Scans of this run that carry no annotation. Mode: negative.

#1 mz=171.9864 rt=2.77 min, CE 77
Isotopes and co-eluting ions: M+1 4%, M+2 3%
45.993 = 3; 61.988 = 100; 87.009 = 12; 101.981 = 5; 136.863 = 1

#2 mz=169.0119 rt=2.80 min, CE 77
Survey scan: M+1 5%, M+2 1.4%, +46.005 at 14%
59.014 = 3; 87.009 = 100; 126.989 = 1; 134.866 = 2

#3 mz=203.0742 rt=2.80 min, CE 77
50.943 = 88; 114.156 = 100; 119.163 = 95

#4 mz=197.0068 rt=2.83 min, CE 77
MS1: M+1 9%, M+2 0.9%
86.970 = 1; 87.009 = 100; 127.001 = 5

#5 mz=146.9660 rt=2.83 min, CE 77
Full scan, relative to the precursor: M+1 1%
45.993 = 3; 61.988 = 100; 71.050 = 1; 87.009 = 4; 146.966 = 1

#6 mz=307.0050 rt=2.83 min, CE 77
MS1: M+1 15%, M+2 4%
61.988 = 4; 80.965 = 1; 86.970 = 1; 87.009 = 100; 108.991 = 1; 127.001 = 10; 137.987 = 2; 141.988 = 1; 197.007 = 20; 197.032 = 1

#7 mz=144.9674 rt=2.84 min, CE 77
59.014 = 5; 69.035 = 2; 74.962 = 18; 87.009 = 100; 89.949 = 2; 144.967 = 4

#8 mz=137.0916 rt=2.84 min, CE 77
73.048 = 4; 79.957 = 26; 80.965 = 19; 90.083 = 79; 93.973 = 4; 111.938 = 2; 119.081 = 2; 119.976 = 2; 120.984 = 1; 125.963 = 1; 135.076 = 1; 137.092 = 100

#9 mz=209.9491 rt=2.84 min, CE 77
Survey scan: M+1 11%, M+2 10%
61.988 = 100; 209.949 = 25

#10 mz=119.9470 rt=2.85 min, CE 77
45.994 = 4; 61.988 = 100; 79.957 = 18; 119.947 = 6

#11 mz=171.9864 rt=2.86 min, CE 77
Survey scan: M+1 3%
45.993 = 3; 61.988 = 100; 87.009 = 12; 90.083 = 1; 101.981 = 4; 134.866 = 1; 136.863 = 1

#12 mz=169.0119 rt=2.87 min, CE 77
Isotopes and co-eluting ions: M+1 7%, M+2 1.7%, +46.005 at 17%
59.014 = 4; 87.009 = 100; 125.010 = 1; 126.989 = 1; 134.866 = 2

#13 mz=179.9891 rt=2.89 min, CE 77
41.999 = 2; 45.993 = 6; 61.988 = 12; 68.996 = 19; 79.957 = 5; 85.004 = 2; 94.925 = 3; 94.981 = 2; 119.947 = 3; 152.036 = 2; 179.989 = 100

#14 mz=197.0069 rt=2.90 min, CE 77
86.970 = 1; 87.009 = 100; 97.004 = 2; 110.000 = 3; 122.000 = 24; 126.031 = 1; 127.001 = 5; 127.015 = 7; 137.995 = 2; 139.002 = 11; 154.026 = 34; 165.005 = 18; 178.984 = 1

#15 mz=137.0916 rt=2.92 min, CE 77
46.002 = 1; 73.048 = 5; 79.957 = 11; 80.965 = 8; 90.083 = 80; 93.973 = 2; 94.981 = 1; 111.938 = 2; 119.081 = 2; 135.076 = 1; 137.092 = 100

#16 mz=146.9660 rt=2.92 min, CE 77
45.993 = 4; 61.988 = 100; 71.050 = 1; 87.009 = 4; 146.966 = 1

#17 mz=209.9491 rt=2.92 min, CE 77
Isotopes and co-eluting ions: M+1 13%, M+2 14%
61.988 = 100; 209.949 = 25

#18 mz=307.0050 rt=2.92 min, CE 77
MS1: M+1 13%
61.988 = 7; 79.957 = 2; 87.009 = 100; 93.074 = 1; 98.025 = 2; 108.991 = 1; 122.000 = 10; 123.152 = 1; 127.001 = 10; 127.015 = 4; 137.987 = 2; 137.995 = 1; 139.003 = 5; 154.026 = 26; 165.005 = 14; 179.152 = 1; 197.007 = 18; 197.032 = 55; 229.135 = 4; 233.094 = 2

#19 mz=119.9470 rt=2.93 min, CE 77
45.994 = 4; 61.988 = 100; 79.957 = 16; 119.947 = 6

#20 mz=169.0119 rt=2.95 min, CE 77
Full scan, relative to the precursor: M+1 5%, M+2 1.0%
59.014 = 4; 87.009 = 100; 125.010 = 1; 126.989 = 2; 134.866 = 1

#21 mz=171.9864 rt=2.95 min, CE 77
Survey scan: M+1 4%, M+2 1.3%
45.993 = 3; 61.988 = 100; 87.009 = 13; 90.083 = 7; 101.981 = 4; 134.866 = 2; 136.863 = 2; 154.948 = 3

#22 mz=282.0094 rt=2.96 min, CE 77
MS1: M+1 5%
58.013 = 1; 59.014 = 2; 61.988 = 36; 87.009 = 7; 122.000 = 16; 127.015 = 6; 135.031 = 2; 139.002 = 8; 154.026 = 35; 154.948 = 2; 165.005 = 21; 171.987 = 3; 197.032 = 100; 202.956 = 1; 205.914 = 1; 236.087 = 1

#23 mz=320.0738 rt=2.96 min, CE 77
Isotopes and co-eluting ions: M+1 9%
61.988 = 100; 87.009 = 2; 119.947 = 2

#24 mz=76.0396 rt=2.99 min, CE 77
76.040 = 100

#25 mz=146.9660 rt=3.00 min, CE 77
45.993 = 3; 61.988 = 100; 87.009 = 2; 146.966 = 1

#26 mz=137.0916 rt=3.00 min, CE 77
61.988 = 1; 63.962 = 1; 66.010 = 1; 73.048 = 4; 76.970 = 1; 79.957 = 18; 80.965 = 12; 90.083 = 84; 93.035 = 1; 93.973 = 3; 94.981 = 3; 111.938 = 5; 119.081 = 2; 119.976 = 1; 120.984 = 1; 125.963 = 1; 135.076 = 1; 137.092 = 100

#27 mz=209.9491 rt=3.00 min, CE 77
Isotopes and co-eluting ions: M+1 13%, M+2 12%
61.988 = 100; 124.991 = 1; 209.949 = 25

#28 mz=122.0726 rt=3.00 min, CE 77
40.019 = 1; 41.999 = 1; 44.998 = 1; 46.002 = 12; 58.029 = 1; 61.988 = 13; 75.064 = 44; 79.957 = 19; 94.030 = 1; 94.981 = 7; 120.057 = 1; 122.073 = 100

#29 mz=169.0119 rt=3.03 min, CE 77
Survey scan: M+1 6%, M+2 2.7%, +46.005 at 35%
41.999 = 2; 59.014 = 3; 61.988 = 1; 79.957 = 2; 85.041 = 2; 87.009 = 100; 94.981 = 2; 95.025 = 2; 109.041 = 4; 123.020 = 1; 126.989 = 1; 132.868 = 2; 134.866 = 3; 150.989 = 1

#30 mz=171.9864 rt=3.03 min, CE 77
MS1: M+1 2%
41.999 = 1; 45.994 = 3; 61.988 = 100; 76.970 = 3; 87.009 = 11; 90.083 = 8; 101.981 = 4; 134.865 = 4; 136.863 = 4; 154.947 = 10

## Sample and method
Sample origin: Mus musculus
MS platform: Thermo orbitrap exploris 240
Preparation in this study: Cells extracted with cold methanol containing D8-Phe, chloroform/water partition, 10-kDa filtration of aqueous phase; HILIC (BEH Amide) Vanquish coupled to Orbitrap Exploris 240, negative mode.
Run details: treatment: 13C-labelled BCAA (Leu, Ile, Val) tracer; material: differentiated brown adipocytes; genotype: MBC knockout; time: 24 h; Cell
Data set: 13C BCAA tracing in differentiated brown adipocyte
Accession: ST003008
